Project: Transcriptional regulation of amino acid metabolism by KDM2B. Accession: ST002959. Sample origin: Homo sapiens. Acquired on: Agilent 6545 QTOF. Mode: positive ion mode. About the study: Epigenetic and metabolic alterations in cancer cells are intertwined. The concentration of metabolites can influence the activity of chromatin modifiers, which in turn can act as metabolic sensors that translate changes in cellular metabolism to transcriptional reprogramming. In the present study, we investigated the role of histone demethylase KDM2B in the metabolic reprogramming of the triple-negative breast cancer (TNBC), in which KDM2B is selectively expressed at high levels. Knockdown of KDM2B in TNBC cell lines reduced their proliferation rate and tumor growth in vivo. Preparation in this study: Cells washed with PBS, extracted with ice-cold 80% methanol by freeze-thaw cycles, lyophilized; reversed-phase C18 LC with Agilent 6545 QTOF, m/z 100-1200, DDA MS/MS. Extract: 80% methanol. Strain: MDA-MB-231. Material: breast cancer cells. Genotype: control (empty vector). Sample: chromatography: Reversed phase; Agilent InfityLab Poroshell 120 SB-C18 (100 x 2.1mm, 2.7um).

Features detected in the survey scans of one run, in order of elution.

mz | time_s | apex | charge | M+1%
639.0967 | 163 | 2.6e5 | - | -
347.1487 | 163 | 2.2e5 | - | -
432.2377 | 163 | 1.9e5 | - | -
129.0909 | 163 | 1.8e5 | - | -
267.1000 | 164 | 2.1e5 | - | -
578.2958 | 164 | 2.0e5 | - | -
95.0858 | 164 | 1.9e5 | - | -
249.0287 | 164 | 1.7e5 | - | -
277.0241 | 165 | 4.0e5 | - | -
447.2012 | 165 | 3.4e5 | 1 | 40
191.1456 | 165 | 2.7e5 | - | -
402.0933 | 166 | 6.4e5 | 1 | 14
319.1127 | 167 | 5.2e5 | 1 | 14
84.9602 | 168 | 3.1e5 | - | -
136.9890 | 168 | 3.0e5 | - | -
323.0474 | 168 | 1.8e5 | - | -
223.9791 | 170 | 1.1e6 | - | -
107.0524 | 170 | 9.3e5 | - | -
237.9947 | 170 | 2.7e5 | - | -
288.0638 | 171 | 3.3e5 | - | -
150.9685 | 172 | 1.2e6 | - | -
362.0850 | 172 | 5.3e5 | 1 | 11
191.9714 | 172 | 2.8e5 | - | -
104.0707 | 172 | 2.2e5 | - | -
322.1054 | 174 | 1.3e6 | 1 | 11
146.0808 | 174 | 1.2e6 | - | -
152.0563 | 175 | 1.0e6 | - | -
186.0758 | 175 | 2.0e5 | - | -
261.1439 | 175 | 5.0e5 | 1 | 12
559.1509 | 176 | 1.9e5 | - | -
369.0120 | 176 | 1.5e5 | - | -
291.0690 | 177 | 9.4e5 | 1 | 11
537.1670 | 177 | 9.2e5 | 1 | 23
400.0304 | 177 | 1.9e5 | 1 | 12
313.0945 | 177 | 1.7e5 | - | -
445.1822 | 178 | 1.8e5 | 1 | 23
160.0752 | 178 | 7.2e5 | - | -
177.1019 | 178 | 4.5e5 | - | -
235.6337 | 178 | 2.7e5 | 2 | 22
86.0969 | 179 | 6.5e5 | - | -
104.1072 | 179 | 3.7e5 | - | -
131.0701 | 179 | 1.8e5 | - | -
203.1383 | 180 | 6.3e5 | - | -
249.0536 | 180 | 2.2e5 | - | -
276.1437 | 181 | 4.6e5 | - | -
194.1172 | 182 | 4.1e5 | - | -
349.9860 | 182 | 4.1e5 | - | -
523.1137 | 182 | 3.8e5 | 1 | 18
335.0949 | 182 | 1.6e5 | 2 | 43
233.0581 | 183 | 4.6e5 | - | -
289.0250 | 183 | 1.7e5 | - | -
330.0587 | 183 | 2.3e5 | - | -
337.0802 | 183 | 2.3e5 | - | -
83.0496 | 185 | 2.7e5 | - | -
375.1140 | 185 | 2.7e5 | 1 | 12
198.0731 | 185 | 2.3e5 | - | -
362.1001 | 188 | 5.2e5 | 1 | 13
278.9847 | 188 | 2.4e5 | - | -
449.1327 | 188 | 1.6e5 | 1 | 23
122.0270 | 189 | 1.3e6 | - | -
148.0423 | 189 | 9.8e5 | - | -
292.9644 | 189 | 6.5e5 | - | -
209.9814 | 189 | 2.6e5 | - | -
282.9353 | 189 | 1.9e5 | - | -
220.0439 | 189 | 1.8e5 | - | -
262.1644 | 190 | 2.5e5 | - | -
189.1229 | 190 | 3.5e5 | - | -
124.0392 | 190 | 1.7e5 | - | -
104.0707 | 191 | 2.3e5 | - | -
247.1282 | 191 | 1.9e5 | - | -
333.5685 | 193 | 3.6e5 | 2 | 27
101.0599 | 193 | 3.0e5 | - | -
152.0702 | 193 | 2.4e5 | - | -
147.0648 | 193 | 1.6e5 | - | -
164.0914 | 193 | 1.5e5 | - | -
666.1298 | 193 | 8.1e5 | 1 | 25
269.1125 | 193 | 1.8e5 | - | -
268.1033 | 194 | 2.4e5 | - | -
188.1277 | 194 | 2.2e5 | - | -
430.2288 | 194 | 1.6e5 | 1 | 16
380.1108 | 195 | 1.1e6 | 1 | 14
104.9635 | 195 | 7.4e5 | - | -
270.1440 | 195 | 1.8e5 | - | -
203.1383 | 196 | 1.2e6 | - | -
204.0862 | 196 | 8.5e5 | - | -
249.1439 | 196 | 2.0e5 | - | -
373.2073 | 197 | 1.6e5 | 1 | 25
115.0389 | 199 | 5.5e5 | - | -
200.0911 | 199 | 4.4e5 | - | -
263.1597 | 199 | 3.7e5 | - | -
218.1018 | 199 | 2.8e5 | - | -
328.1491 | 199 | 1.6e5 | - | -
253.1174 | 200 | 2.1e5 | 1 | 18
487.1104 | 202 | 2.1e5 | 2 | 32
189.1228 | 203 | 7.2e5 | - | -
350.1008 | 203 | 5.8e5 | 1 | 13
327.1211 | 203 | 3.3e5 | - | -
151.0961 | 204 | 1.3e6 | - | -
168.1225 | 204 | 7.5e5 | - | -
194.1172 | 204 | 5.7e5 | - | -
196.1538 | 204 | 5.3e5 | - | -
193.9866 | 205 | 2.5e5 | - | -
85.0652 | 205 | 2.0e5 | - | -
215.0480 | 206 | 3.8e5 | - | -
310.1389 | 206 | 8.6e5 | 1 | 16
104.1072 | 206 | 3.3e5 | - | -
117.1022 | 207 | 5.4e5 | - | -
202.0704 | 207 | 1.5e5 | - | -
188.1278 | 208 | 2.2e5 | - | -
159.1124 | 209 | 1.4e6 | 1 | 7
119.0855 | 209 | 3.9e5 | - | -
131.9611 | 209 | 1.6e5 | - | -
464.0802 | 210 | 6.7e5 | 1 | 14
297.1076 | 210 | 6.0e5 | 1 | 15
161.9809 | 210 | 3.2e5 | - | -
253.1174 | 210 | 2.8e5 | - | -
91.0394 | 211 | 1.7e5 | - | -
251.0686 | 212 | 1.4e6 | - | -
296.1264 | 212 | 3.8e5 | - | -
180.0686 | 213 | 3.9e5 | - | -
314.0900 | 213 | 2.1e5 | 2 | 23
162.0580 | 213 | 6.0e5 | - | -
367.0800 | 213 | 1.7e5 | 1 | 15
204.1226 | 214 | 2.2e5 | - | -
310.1752 | 214 | 1.8e5 | - | -
224.1276 | 214 | 1.6e5 | - | -
311.1229 | 215 | 4.8e5 | 1 | 15
127.0727 | 215 | 4.8e5 | - | -
205.0151 | 215 | 4.4e5 | - | -
217.1541 | 215 | 4.2e5 | - | -
236.0338 | 215 | 3.3e5 | - | -
192.1202 | 215 | 2.5e5 | - | -
252.1606 | 215 | 2.3e5 | - | -
318.1654 | 215 | 2.1e5 | 1 | 14
189.0431 | 215 | 1.9e5 | - | -
209.0917 | 216 | 1.2e6 | 1 | 11
235.1686 | 217 | 1.8e5 | - | -
245.0585 | 218 | 3.9e5 | 1 | 8
104.1072 | 218 | 3.4e5 | - | -
308.1269 | 218 | 2.4e5 | 1 | 10
332.1444 | 219 | 1.7e5 | 1 | 16
402.0928 | 220 | 2.1e5 | 1 | 15
397.1378 | 220 | 1.6e5 | 1 | 11
215.0480 | 221 | 1.2e6 | 1 | 7
294.1438 | 221 | 6.8e5 | 1 | 16
160.0751 | 221 | 6.5e5 | - | -
278.1160 | 221 | 6.0e5 | - | -
169.0604 | 221 | 5.7e5 | - | -
86.0605 | 221 | 3.3e5 | - | -
372.2110 | 221 | 2.9e5 | 2 | 33
91.0394 | 221 | 1.7e5 | - | -
122.0964 | 221 | 1.1e6 | - | -
401.2129 | 221 | 3.1e5 | 1 | 18
464.3720 | 221 | 2.4e5 | - | -
499.1150 | 221 | 2.0e5 | 1 | 21
367.1491 | 223 | 1.5e5 | 1 | 19
419.1220 | 224 | 2.8e5 | 1 | 15
295.0949 | 224 | 3.6e5 | 1 | 10
134.9961 | 225 | 7.6e5 | - | -
281.1126 | 225 | 6.6e5 | 1 | 16
267.0964 | 226 | 5.8e5 | - | -
360.1392 | 227 | 2.3e5 | 1 | 15
260.1600 | 228 | 4.0e5 | - | -
380.1109 | 229 | 5.9e5 | 1 | 15
345.0871 | 229 | 2.2e5 | - | -
597.1641 | 231 | 2.0e5 | - | -
154.9553 | 231 | 1.6e5 | - | -
149.0120 | 234 | 7.6e5 | - | -
371.1915 | 234 | 2.5e5 | 1 | 15
185.9735 | 234 | 2.0e5 | - | -
248.1484 | 234 | 1.9e5 | - | -
166.9843 | 234 | 3.4e5 | - | -
289.0482 | 235 | 3.5e5 | - | -
235.1103 | 236 | 2.4e5 | - | -
204.1226 | 236 | 2.2e5 | - | -
125.0595 | 237 | 2.1e5 | - | -
176.0931 | 237 | 1.6e5 | - | -
272.1594 | 237 | 1.5e5 | - | -
215.1386 | 238 | 2.1e5 | - | -
283.0130 | 238 | 1.7e5 | - | -
584.3931 | 238 | 1.6e5 | - | -
430.0815 | 238 | 7.2e5 | 1 | 43
105.0701 | 238 | 3.3e5 | - | -
148.0754 | 238 | 3.1e5 | - | -
534.1901 | 238 | 2.8e5 | - | -
385.0833 | 238 | 2.4e5 | - | -
219.1332 | 238 | 2.4e5 | - | -
395.4062 | 238 | 2.1e5 | 1 | 29
320.0602 | 238 | 1.7e5 | - | -
297.0286 | 239 | 1.4e6 | 1 | 13
94.0416 | 239 | 1.2e6 | - | -
266.0104 | 239 | 1.2e6 | 1 | 10
91.0546 | 239 | 1.1e6 | 1 | 9
237.0860 | 239 | 8.2e5 | - | -
250.0381 | 239 | 6.9e5 | 1 | 13
109.0649 | 239 | 6.8e5 | - | -
93.0702 | 239 | 6.1e5 | - | -
549.1547 | 239 | 5.7e5 | 1 | 48
714.2345 | 239 | 3.6e5 | 1 | 55
191.1458 | 239 | 2.5e5 | - | -
